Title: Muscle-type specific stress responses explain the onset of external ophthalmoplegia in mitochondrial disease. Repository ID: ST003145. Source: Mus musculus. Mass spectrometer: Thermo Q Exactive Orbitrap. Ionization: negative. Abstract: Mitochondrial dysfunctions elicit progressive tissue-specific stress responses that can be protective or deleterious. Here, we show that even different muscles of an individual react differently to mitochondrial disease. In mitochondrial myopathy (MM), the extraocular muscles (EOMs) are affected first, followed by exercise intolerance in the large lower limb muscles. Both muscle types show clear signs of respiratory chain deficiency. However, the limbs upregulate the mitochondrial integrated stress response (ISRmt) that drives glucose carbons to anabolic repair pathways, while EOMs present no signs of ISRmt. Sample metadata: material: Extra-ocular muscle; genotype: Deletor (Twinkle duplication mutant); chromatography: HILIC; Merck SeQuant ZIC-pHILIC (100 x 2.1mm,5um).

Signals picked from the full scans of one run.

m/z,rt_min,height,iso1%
91.649,18.01,1.7e5,-
101.025,18.03,2.3e5,-
102.056,18.05,2.9e5,-
74.994,18.07,5.4e5,-
85.030,18.07,3.0e5,-
59.985,18.11,2.4e5,-
129.092,18.13,1.9e5,-
101.025,18.25,2.3e5,-
100.986,18.25,2.0e5,-
60.998,18.29,1.8e6,-
134.961,18.29,2.9e5,-
88.041,18.37,5.8e5,-
116.072,18.41,3.5e5,-
80.965,18.43,3.6e5,-
117.020,18.47,2.5e5,-
59.985,18.49,3.1e5,-
62.013,18.49,1.8e5,-
60.021,18.55,2.0e5,-
60.981,18.59,4.3e6,-
134.961,18.59,2.6e5,-
60.988,18.61,2.0e6,-
61.006,18.63,4.5e6,-
90.972,18.63,1.2e6,-
120.972,18.63,1.8e5,-
199.171,18.67,1.6e5,-
213.078,18.71,3.0e5,-
116.929,18.73,1.4e5,-
227.202,18.75,2.2e5,-
60.998,18.79,1.6e6,-
116.960,18.85,2.0e5,-
87.045,18.85,1.7e5,-
74.994,18.90,5.7e5,-
60.988,18.94,2.1e6,-
78.959,18.94,2.0e5,-
90.972,19.00,1.3e6,-
101.025,19.00,1.7e5,-
74.025,19.02,1.8e5,-
73.030,19.08,2.4e5,-
100.986,19.14,1.7e5,-
60.981,19.16,4.0e6,-
60.988,19.16,1.4e6,-
116.960,19.22,2.1e5,-
199.170,19.28,3.0e5,-
87.045,19.38,2.1e5,-
78.959,19.38,1.9e5,-
73.030,19.40,1.6e5,-
256.236,19.44,2.3e5,-
60.980,19.46,5.0e6,-
74.994,19.46,5.7e5,-
179.056,19.46,2.2e5,-
61.006,19.48,4.2e6,-
100.986,19.48,1.6e5,-
75.009,19.50,2.9e5,-
116.960,19.50,1.7e5,-
60.998,19.52,1.9e6,-
60.988,19.52,1.2e6,-
136.950,19.54,2.0e5,-
61.006,19.58,5.0e6,-
60.988,19.62,1.6e6,-
101.025,19.64,2.5e5,-
148.962,19.68,1.5e5,-
60.988,19.70,1.8e6,-
120.972,19.70,3.1e5,-
100.986,19.72,2.2e5,-
96.970,19.76,1.2e6,-
94.993,19.76,7.7e5,-
227.201,19.78,2.8e5,-
59.985,19.82,2.4e5,-
172.970,19.82,2.0e5,-
156.943,19.82,1.9e5,-
101.025,19.86,2.4e5,-
86.025,19.90,1.8e5,-
96.970,19.92,1.0e6,-
134.961,20.00,3.6e5,-
73.030,20.10,1.6e5,-
116.960,20.14,1.8e5,-
152.927,20.18,2.3e5,-
101.025,20.20,2.0e5,-
120.972,20.24,2.1e5,-
256.236,20.26,4.1e5,-
148.962,20.26,2.3e5,-
117.020,20.26,1.5e5,-
59.985,20.28,2.7e5,-
59.997,20.30,2.2e5,-
74.025,20.34,2.3e5,-
190.919,20.34,1.9e5,-
86.025,20.34,1.8e5,-
100.986,20.36,2.3e5,-
59.997,20.46,2.1e5,-
154.087,20.46,1.4e5,-
61.006,20.48,4.8e6,-
60.998,20.48,1.5e6,-
87.045,20.52,2.3e5,-
117.019,20.52,1.6e5,-
116.072,20.54,2.4e5,-
213.078,20.58,2.5e5,-
199.170,20.58,1.4e5,-
129.092,20.60,2.2e5,-
91.649,20.60,1.4e5,-
60.990,20.63,1.6e6,-
168.961,20.65,1.5e5,-
60.998,20.71,1.6e6,-
60.988,20.73,1.4e6,-
60.998,20.75,1.5e6,-
120.972,20.75,3.4e5,-
60.981,20.77,1.4e6,-
73.030,20.77,1.6e5,-
233.155,20.77,1.6e5,-
86.025,20.77,1.5e5,-
61.006,20.79,2.5e6,-
61.056,20.79,3.4e5,-
227.201,20.79,2.2e5,-
179.056,20.79,2.0e5,-
94.993,20.81,7.0e5,-
101.025,20.85,2.0e5,-
164.072,20.85,1.3e5,-
60.988,20.87,7.9e5,-
74.994,20.95,5.6e5,-
102.056,20.95,3.7e5,-
61.005,20.97,4.5e6,-
90.972,20.97,1.2e6,-
190.919,20.99,1.5e5,-
60.930,21.09,3.7e5,-
75.009,21.09,3.2e5,-
60.988,21.11,1.6e6,-
129.092,21.15,2.1e5,-
74.025,21.15,1.9e5,-
213.078,21.19,2.7e5,-
199.170,21.21,3.0e5,-
61.005,21.23,3.7e6,-
86.025,21.23,1.6e5,-
60.988,21.25,1.5e6,-
60.998,21.29,1.6e6,-
60.988,21.29,1.1e6,-
165.041,21.33,2.7e5,-
121.030,21.37,5.5e5,-
179.056,21.39,1.8e5,-
60.990,21.41,4.1e6,-
205.160,21.41,3.1e5,-
102.056,21.45,2.1e5,-
91.022,21.53,2.4e6,-
61.988,21.53,1.9e6,-
239.060,21.53,2.5e5,-
60.998,21.57,1.3e6,-
169.098,21.67,1.6e5,-
117.020,21.71,2.0e5,-
60.980,21.73,4.8e6,-
60.998,21.73,1.5e6,-
60.997,21.73,1.5e6,-
191.020,21.73,1.9e5,-
166.054,21.77,1.1e6,-
60.979,21.85,1.2e6,-
98.950,21.85,1.1e6,-
116.072,21.87,2.7e5,-
102.056,21.89,2.3e5,-
100.947,21.95,3.1e5,-
137.941,21.95,2.2e5,-
60.955,21.97,2.8e5,-
213.078,21.99,2.7e5,-
135.945,22.03,4.1e5,-
91.649,22.03,2.4e5,-
169.098,22.03,1.9e5,-
87.045,22.05,2.2e5,-
199.170,22.07,3.3e5,-
60.988,22.09,2.1e6,-
60.998,22.09,1.9e6,-
61.006,22.19,1.8e6,-
171.139,22.19,2.4e5,-
94.994,22.21,1.8e5,-
89.025,22.23,5.1e6,-
86.025,22.25,2.7e5,-
265.148,22.33,2.9e5,-
60.998,22.41,2.4e6,-
60.988,22.41,1.8e6,-
60.981,22.41,9.5e5,-
213.078,22.41,2.7e5,-
60.022,22.45,2.9e5,-
102.056,22.45,2.4e5,-
73.030,22.45,1.7e5,-
121.041,22.52,2.6e5,-
91.649,22.54,2.0e5,-
62.013,22.56,3.7e5,-
87.045,22.56,2.1e5,-
113.055,22.66,1.5e5,-
60.988,22.68,1.8e6,-
115.040,22.68,2.2e5,-
154.087,22.68,2.1e5,-
59.014,22.70,2.1e6,-
60.998,22.70,1.6e6,-
101.025,22.72,1.9e5,-
199.170,22.76,2.1e5,-
60.989,22.78,1.3e6,-
60.998,22.80,2.2e6,-
61.006,22.84,2.4e6,-
60.988,22.84,1.9e6,-
265.148,22.84,2.4e5,-
121.041,22.86,2.6e5,-
60.021,22.88,3.8e5,-
102.056,22.88,2.3e5,-
73.030,22.90,2.1e5,-
